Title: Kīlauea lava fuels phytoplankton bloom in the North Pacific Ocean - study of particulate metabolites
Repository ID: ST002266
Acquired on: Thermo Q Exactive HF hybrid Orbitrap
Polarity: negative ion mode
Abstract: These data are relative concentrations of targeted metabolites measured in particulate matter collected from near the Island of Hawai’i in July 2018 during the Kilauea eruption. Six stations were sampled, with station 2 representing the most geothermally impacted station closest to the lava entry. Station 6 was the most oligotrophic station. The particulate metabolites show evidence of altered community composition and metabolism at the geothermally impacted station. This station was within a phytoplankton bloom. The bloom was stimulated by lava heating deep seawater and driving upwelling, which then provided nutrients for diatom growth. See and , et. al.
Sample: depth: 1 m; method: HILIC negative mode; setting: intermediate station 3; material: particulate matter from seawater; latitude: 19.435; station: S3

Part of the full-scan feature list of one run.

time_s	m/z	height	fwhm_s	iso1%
709	60.9673	1.4e5	7	-
709	60.9786	7.6e4	25	-
710	154.9466	3.6e5	21	-
710	187.0244	1.2e5	11	-
710	61.0048	6.7e4	13	-
710	330.9197	4.2e4	6	-
711	106.0400	3.8e5	7	-
711	107.0352	1.2e5	19	-
711	136.8766	7.8e4	36	-
711	131.0345	7.7e4	6	-
711	168.8356	6.8e4	12	-
711	257.8196	5.7e4	9	-
712	61.1145	3.0e5	28	-
712	60.8696	2.7e5	9	-
713	138.8745	7.0e4	29	-
713	72.9919	6.5e4	26	-
713	211.2826	5.1e4	6	-
713	212.8716	4.7e4	7	-
714	256.8909	1.1e5	36	-
714	174.9406	8.3e4	14	-
714	168.9036	7.2e4	9	-
714	206.9204	6.7e4	8	-
714	174.9088	6.5e4	8	-
714	206.9523	1.2e5	13	-
714	188.9539	8.3e4	15	-
714	150.9587	6.4e4	9	-
714	238.9077	6.1e4	8	-
714	117.9277	5.4e4	18	-
715	150.9373	1.3e5	43	-
715	132.9834	1.1e5	11	-
715	314.8818	6.5e4	13	-
715	214.9335	6.3e4	18	-
715	140.9647	4.9e4	9	-
715	224.9186	4.4e4	10	-
717	182.9051	1.2e5	19	-
717	168.9245	7.1e4	19	-
717	213.0739	1.9e5	10	-
717	240.8961	6.0e4	14	-
718	164.9388	1.6e5	37	-
718	173.9569	8.9e4	39	-
